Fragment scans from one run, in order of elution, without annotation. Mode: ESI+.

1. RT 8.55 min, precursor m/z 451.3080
328.211	100
421.309	97
409.309	96
129.060	93
225.153	81
392.311	79
413.297	78
181.098	77
297.184	70
408.294	49
329.203	41
419.291	37
289.159	36
393.304	35

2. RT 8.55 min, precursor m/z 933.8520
637.481	100
638.489	27
638.464	13
319.228	9
639.486	6
653.481	6
917.431	5

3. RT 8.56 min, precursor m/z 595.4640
317.209	100
318.212	18
319.224	10
579.439	10
301.212	6
299.198	5

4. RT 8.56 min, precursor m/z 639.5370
248.092	100
377.320	11
266.101	9
623.616	8
359.257	8
622.581	8
249.098	6
622.612	6

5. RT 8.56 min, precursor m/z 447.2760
447.280	100
399.401	44
227.243	41
308.111	32
407.282	28
283.136	27
372.281	27
171.109	26
407.304	22
221.130	20
191.106	18
408.274	17
274.112	16
317.166	16

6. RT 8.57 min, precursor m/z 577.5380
459.325	100
519.344	48
460.331	31
520.351	16
95.089	13
313.244	13
273.186	10
539.375	9
473.308	7
239.141	7
521.354	6
282.282	6
253.201	6
390.239	5

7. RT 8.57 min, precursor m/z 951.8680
671.474	100
949.688	78
740.538	77
671.493	59
353.241	56
655.494	53
620.478	44
283.266	43
672.460	42
597.443	39
435.336	38
673.495	31
822.724	30
949.732	30

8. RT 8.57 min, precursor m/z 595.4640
317.209	100
579.440	22
318.211	13
299.198	10
319.224	6
580.441	6

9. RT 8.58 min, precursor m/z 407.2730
227.142	100
199.147	52
281.154	38
200.152	37
379.301	37
212.155	29
237.159	28
253.161	28
161.134	28
375.303	26
105.064	22
229.160	20
325.212	19
201.160	19

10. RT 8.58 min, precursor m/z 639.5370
248.092	100
377.318	19
249.091	7
623.612	7
622.619	6
266.105	5
622.597	5
365.302	4

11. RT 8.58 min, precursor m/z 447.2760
372.323	100
83.089	90
133.094	84
409.316	83
407.284	71
169.095	67
432.305	59
337.166	54
252.180	50
263.144	49
287.148	46
325.170	44
351.191	44
404.349	39

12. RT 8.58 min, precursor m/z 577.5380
459.325	100
400.262	23
460.331	22
519.347	21
520.355	15
323.209	14
265.252	11
135.113	9
276.273	8
99.078	7
173.083	7
95.087	7
502.342	7
548.222	7

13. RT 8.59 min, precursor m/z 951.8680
337.230	100
671.490	67
672.499	58
656.485	55
637.483	46
949.730	44
949.700	41
411.308	40
655.496	32
573.223	28
655.471	28
499.382	26
669.481	21
498.379	20

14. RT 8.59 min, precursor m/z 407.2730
375.307	100
391.307	82
199.147	70
227.137	57
133.103	42
211.148	37
367.270	36
195.110	34
251.187	34
235.143	32
376.325	32
201.164	31
353.252	30
173.132	29

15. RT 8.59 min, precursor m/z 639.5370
248.092	100
377.308	11
622.613	7
249.098	7
359.261	6

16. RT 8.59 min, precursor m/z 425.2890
392.297	100
177.096	93
205.086	89
300.205	89
409.345	83
133.099	72
265.196	71
289.083	70
369.240	70
393.258	67
107.085	66
203.108	66
135.118	59
382.967	59

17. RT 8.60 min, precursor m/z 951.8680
655.490	100
671.485	62
672.509	61
354.225	38
949.718	33
949.683	27
907.720	26
558.131	26
653.479	24
655.458	23
337.249	16
669.469	16
335.223	16
811.641	15

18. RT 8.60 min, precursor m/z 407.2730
375.310	100
251.192	73
249.164	70
391.302	69
353.244	56
392.301	54
265.192	52
251.173	48
227.138	47
131.003	45
199.151	45
187.145	44
377.295	42
207.115	41

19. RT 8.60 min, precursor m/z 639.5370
248.092	100
622.614	6
264.083	5
358.151	4
395.336	4

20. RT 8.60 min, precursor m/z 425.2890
305.225	100
303.218	78
305.244	40
250.162	29
304.213	21
299.204	13
354.250	13
298.197	13
283.227	12
205.135	11
393.327	11
322.220	11
234.132	11
396.298	9

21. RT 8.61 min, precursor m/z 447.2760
274.802	100
321.207	89
318.805	71
318.788	64
233.806	61
214.916	58
406.319	52
367.185	52
367.792	48
364.240	45
367.683	45
407.295	39
322.789	37
234.816	35

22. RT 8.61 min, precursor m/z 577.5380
439.187	100
363.785	47
358.164	44
453.769	36
295.264	28
439.691	27
265.260	26
453.793	25
198.933	25
459.322	24
241.183	22
487.098	19
347.820	18
231.834	17

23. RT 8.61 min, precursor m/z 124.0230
124.089	100
123.094	12

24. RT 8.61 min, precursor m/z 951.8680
878.618	100
719.326	97
337.189	92
601.501	91
502.329	89
706.401	87
318.185	78
637.537	74
713.304	72
537.781	72
512.291	71
504.118	69
184.075	67
655.508	67

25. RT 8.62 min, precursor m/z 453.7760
335.165	100
337.184	89
362.067	67
244.023	61
395.175	50
433.806	50
413.269	48
257.832	48
370.842	47
373.000	46
406.669	45
213.122	43
295.194	43
339.238	42

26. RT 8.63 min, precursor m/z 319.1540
236.912	100
233.905	88
161.920	53
190.907	48
236.830	36
189.915	35
238.907	32
219.864	23
208.916	22
133.922	19
279.907	18
192.902	17
281.051	16
238.833	15

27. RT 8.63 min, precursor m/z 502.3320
502.330	100
445.269	7
443.244	6
163.015	6
421.140	5
444.260	5
332.862	5
461.193	5
455.204	4
361.047	4
426.263	3
422.831	3
424.840	3
419.113	3

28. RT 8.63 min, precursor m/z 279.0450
201.046	100
213.887	15
172.861	13
190.911	11
202.048	8
181.104	8
194.918	7
251.877	7
196.894	7
196.974	5
175.916	5
200.857	5
241.890	5
247.143	5

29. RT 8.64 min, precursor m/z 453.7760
413.267	100
350.876	87
244.971	49
306.817	45
194.039	41
274.976	41
295.356	40
336.162	38
438.145	38
319.192	35
395.886	35
259.043	34
289.845	32
331.089	32

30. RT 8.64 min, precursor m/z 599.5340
263.234	100
543.469	61
81.068	51
95.088	43
249.219	40
245.220	39
95.080	35
265.249	33
544.479	31
162.144	30
243.214	30
452.845	29
121.103	28
561.118	27

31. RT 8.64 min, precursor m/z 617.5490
600.507	100
525.477	76
261.219	52
247.246	47
599.497	46
514.098	43
121.102	42
511.081	42
571.134	41
304.998	40
339.880	37
241.291	36
179.928	36
537.449	35

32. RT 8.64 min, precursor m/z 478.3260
478.327	100
395.875	12
350.882	12
350.833	8
419.259	7
318.788	5
398.761	5
163.016	4
327.984	4
397.032	3
348.286	3
260.833	3
398.870	3
376.959	3

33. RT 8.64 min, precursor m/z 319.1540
233.904	100
161.918	72
189.912	45
236.832	34
236.912	31
238.833	29
281.054	24
208.921	20
251.915	20
279.100	15
219.861	15
210.916	15
133.926	13
221.857	12

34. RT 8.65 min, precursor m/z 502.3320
502.329	100
332.842	17
445.266	8
443.802	8
422.839	7
444.236	7
443.246	6
246.863	6
375.786	5
348.862	5
478.325	5
375.867	4
463.318	4
333.335	4

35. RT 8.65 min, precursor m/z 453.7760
413.270	100
395.883	77
305.888	77
371.810	73
331.803	55
416.127	53
414.276	44
281.866	39
291.831	38
329.308	38
372.083	34
370.980	34
343.865	33
275.312	32

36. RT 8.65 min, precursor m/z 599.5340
485.080	100
133.099	94
263.237	85
393.350	80
318.855	79
123.117	71
412.419	71
519.164	68
495.446	64
433.084	60
163.150	58
109.103	57
416.705	55
491.116	55

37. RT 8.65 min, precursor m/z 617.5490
617.547	100
599.510	52
382.006	33
137.128	28
525.467	28
536.739	27
562.118	24
537.452	22
335.182	21
459.059	21
317.242	19
361.293	19
561.968	19
559.984	19

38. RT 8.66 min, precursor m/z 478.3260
478.328	100
395.879	38
398.747	15
262.852	15
334.786	12
350.875	11
419.261	8
289.847	8
396.883	8
350.828	7
318.796	7
419.242	7
392.256	7
350.811	6

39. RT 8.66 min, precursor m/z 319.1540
233.903	100
161.918	88
189.914	49
236.835	31
238.903	23
133.924	19
192.917	18
236.909	18
281.057	16
208.916	16
279.101	16
251.917	15
190.907	13
279.083	13

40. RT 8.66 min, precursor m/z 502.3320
502.330	100
372.777	12
422.830	11
443.254	10
375.831	9
462.199	8
372.760	8
420.836	8
377.833	8
358.406	6
400.927	6
376.819	6
246.859	6
456.199	6

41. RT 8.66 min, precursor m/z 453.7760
413.273	100
247.149	61
448.466	57
318.789	47
339.953	46
415.162	46
421.142	43
448.814	41
336.028	39
350.877	38
374.837	37
295.161	36
423.313	35
409.208	35

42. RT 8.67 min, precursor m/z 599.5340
263.237	100
582.397	95
265.253	80
497.086	77
599.540	71
465.930	62
441.662	56
541.042	52
351.164	49
524.475	46
455.685	45
123.115	44
541.744	44
457.830	43

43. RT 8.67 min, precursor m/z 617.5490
599.505	100
537.434	62
377.308	55
417.370	51
460.748	48
544.581	48
475.845	45
458.506	42
479.365	42
107.087	40
335.165	39
506.428	38
520.206	37
525.675	37

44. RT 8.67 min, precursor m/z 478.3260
478.327	100
350.879	29
395.877	16
262.847	16
419.254	12
319.298	11
398.755	11
420.259	10
350.848	9
274.792	8
399.968	7
398.835	7
271.123	7
318.779	7

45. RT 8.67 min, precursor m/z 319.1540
233.902	100
161.918	75
236.833	69
189.913	64
260.868	24
190.902	23
208.916	23
237.057	20
238.834	18
236.913	17
238.912	17
234.908	16
192.839	14
251.911	13

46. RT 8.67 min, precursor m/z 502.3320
502.339	100
204.954	21
461.196	21
422.825	19
451.068	18
351.785	18
375.851	18
419.157	18
415.382	16
405.206	16
421.304	16
420.842	15
328.352	15
396.777	14

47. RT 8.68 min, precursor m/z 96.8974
92.418	100
92.291	79
87.877	62
76.666	61
90.496	59
55.676	58
54.791	57
52.149	55
51.687	50
60.932	50
77.599	50
78.675	50

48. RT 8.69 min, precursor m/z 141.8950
102.013	100
103.956	22
60.987	16
120.024	4

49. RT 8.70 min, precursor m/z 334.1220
172.864	100
217.860	78
276.963	56
173.872	28
217.848	24
207.831	18
253.845	17
215.864	16
253.086	16
206.931	15
252.826	14
251.082	13
293.854	13
235.869	13

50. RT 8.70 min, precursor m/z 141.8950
102.013	100
103.954	32
60.985	10
120.023	6

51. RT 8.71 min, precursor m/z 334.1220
172.863	100
217.859	96
276.967	87
252.829	67
173.866	60
253.835	43
255.836	33
251.071	28
293.854	27
294.890	25
170.862	20
215.864	18
209.824	18
235.868	17

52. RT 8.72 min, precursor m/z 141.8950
102.013	100
103.957	18
60.986	13

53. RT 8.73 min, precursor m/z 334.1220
276.965	100
172.862	100
217.861	85
235.939	45
253.835	45
251.071	37
129.881	31
293.854	27
190.872	26
173.870	24
252.825	24
227.126	20
253.087	20
275.956	19

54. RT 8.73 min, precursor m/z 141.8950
102.013	100
60.986	20
103.956	14

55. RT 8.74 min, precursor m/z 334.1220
276.966	100
217.857	77
172.862	50
253.834	35
222.967	30
252.827	30
253.096	26
276.884	25
251.071	25
260.904	21
128.873	20
294.890	19
129.880	19
218.869	17

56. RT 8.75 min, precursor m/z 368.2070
303.193	100
349.194	79
193.810	52
231.163	45
304.194	43
219.950	40
286.839	34
311.848	34
269.225	33
57.063	32
56.033	31
330.990	31
282.922	29
141.962	26

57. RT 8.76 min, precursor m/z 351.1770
292.925	100
164.874	67
261.880	66
254.860	57
254.872	42
281.351	41
242.834	36
312.219	30
120.877	28
223.878	26
243.103	26
312.199	25
229.863	24
253.174	24

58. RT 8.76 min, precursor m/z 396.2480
303.193	100
216.950	94
349.059	91
355.239	81
311.847	75
313.191	66
288.911	62
199.141	61
351.075	57
265.079	45
378.314	39
298.809	39
258.846	36
313.874	36

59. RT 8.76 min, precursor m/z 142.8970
102.014	100
103.953	21
60.987	18
120.023	8

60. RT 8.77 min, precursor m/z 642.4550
248.092	100
561.434	25
629.730	17
562.446	15
563.450	11
563.471	8
218.869	8
454.704	8
249.097	7
399.950	6
249.082	6
249.788	6
524.417	6
539.476	6

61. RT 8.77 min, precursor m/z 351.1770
292.923	100
310.938	48
254.872	32
242.838	29
337.151	28
266.927	22
239.060	21
291.851	19
293.890	18
197.894	17
182.891	16
307.142	15
271.147	15
113.962	15

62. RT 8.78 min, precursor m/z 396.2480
313.203	100
386.942	84
311.244	81
351.079	69
298.323	60
349.056	54
358.261	54
267.863	48
266.872	46
312.249	41
355.229	40
303.187	36
341.028	34
379.239	29

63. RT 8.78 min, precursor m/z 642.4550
248.092	100
568.601	15
561.438	14
563.455	13
579.460	9
249.083	9
366.817	8
449.303	8
562.453	7
481.342	7
493.695	7
488.035	7
310.953	6
556.126	6

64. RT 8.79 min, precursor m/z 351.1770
254.871	100
310.134	44
164.873	44
292.918	39
326.044	34
141.976	24
305.216	22
266.888	21
266.951	20
271.152	19
228.849	17
271.808	17
218.933	16
273.045	16

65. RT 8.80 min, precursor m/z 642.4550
248.091	100
561.450	51
249.097	46
563.463	30
563.445	22
472.810	15
601.072	15
470.259	14
428.974	12
579.222	10
557.395	10
440.806	10
454.359	9
372.299	9

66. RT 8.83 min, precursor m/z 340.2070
258.862	100
181.867	81
109.094	75
301.082	60
213.870	59
259.873	57
257.848	41
303.188	40
215.070	37
170.856	37
236.899	36
230.869	35
131.081	35
170.871	34

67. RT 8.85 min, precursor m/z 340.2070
301.076	100
258.868	50
259.860	41
166.869	34
304.198	29
149.020	29
101.933	29
172.994	27
215.866	25
170.877	24
230.871	24
184.865	24
242.878	23
228.846	23

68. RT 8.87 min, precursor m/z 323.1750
201.865	100
225.859	78
213.888	68
190.900	63
284.294	63
223.876	62
243.805	44
212.897	43
241.883	42
225.106	41
281.046	40
266.886	39
223.851	37
212.906	37

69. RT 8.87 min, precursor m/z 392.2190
290.857	100
376.992	98
314.206	82
349.191	77
354.229	60
290.888	56
356.322	54
334.151	52
378.315	52
254.979	51
333.825	50
162.139	47
307.145	46
284.855	45

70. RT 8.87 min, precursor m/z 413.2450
353.224	100
334.836	56
300.958	44
335.160	38
295.946	37
325.200	37
218.830	34
273.179	33
275.831	29
263.005	27
354.230	27
304.971	25
266.326	21
273.330	21

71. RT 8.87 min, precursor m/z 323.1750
201.859	100
284.294	90
210.868	75
175.916	50
166.875	42
180.885	42
266.996	42
281.051	40
200.869	40
201.869	39
266.896	37
285.124	36
111.875	30
241.057	29

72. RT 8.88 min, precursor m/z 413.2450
353.224	100
377.012	91
334.838	91
290.853	64
354.216	54
290.874	51
301.132	47
335.010	47
316.986	41
394.320	39
331.162	39
338.923	37
409.293	37
307.280	35

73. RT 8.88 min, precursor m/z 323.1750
201.864	100
245.882	57
264.929	52
266.999	45
157.867	45
264.829	39
232.892	38
157.879	38
213.887	38
284.291	38
242.913	25
172.862	24
225.896	24
230.865	23

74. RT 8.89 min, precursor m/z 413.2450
353.221	100
334.839	79
332.835	62
353.154	62
342.861	51
354.229	50
371.820	39
395.066	38
338.939	37
372.176	36
109.982	34
332.948	31
229.191	31
290.850	30

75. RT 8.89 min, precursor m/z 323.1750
201.862	100
244.863	76
189.916	75
240.067	70
284.292	62
157.874	60
266.995	46
281.048	41
214.836	38
283.224	38
216.897	38
285.301	37
241.886	36
223.876	32

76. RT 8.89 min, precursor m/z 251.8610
98.993	100
172.967	78
193.958	74
216.231	72
191.941	67
192.987	65
113.012	64
169.885	59
177.093	58
163.126	58
203.839	53
128.121	51
177.079	47
141.074	47

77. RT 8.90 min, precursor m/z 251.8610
166.990	100
195.911	62
213.071	55
177.947	48
169.902	48
169.913	38
167.028	37
165.009	36
234.154	36
171.141	34
197.042	34
212.143	33
192.977	32
182.101	31

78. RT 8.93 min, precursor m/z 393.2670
313.192	100
198.141	96
355.226	93
313.985	79
311.189	65
149.933	64
338.222	64
76.915	60
337.234	54
378.839	54
200.987	53
237.122	53
354.233	51
356.241	50

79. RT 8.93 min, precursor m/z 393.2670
378.324	100
355.229	73
200.978	72
313.192	65
378.222	63
292.928	61
275.312	60
297.322	49
276.876	48
296.926	47
349.186	43
267.175	41
349.070	41
315.818	40

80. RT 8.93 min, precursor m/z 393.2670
305.828	100
313.193	86
298.970	83
309.174	69
307.741	60
307.956	60
351.203	55
349.200	53
235.143	52
354.230	50
335.228	43
314.176	40
224.066	40
299.101	38

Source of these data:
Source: Lecanicillium psalliotae
MS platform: Xevo TQ MS
Study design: Pure cultures of the hyperparasitic fungus Lecanicillium psalliotae were grown on different solid substrates (oats, brown rice, white rice, coffee) to compare their metabolite profiles. Runs include blanks and a pooled QC.
Sample: medium: oats; strain: H35
Dataset: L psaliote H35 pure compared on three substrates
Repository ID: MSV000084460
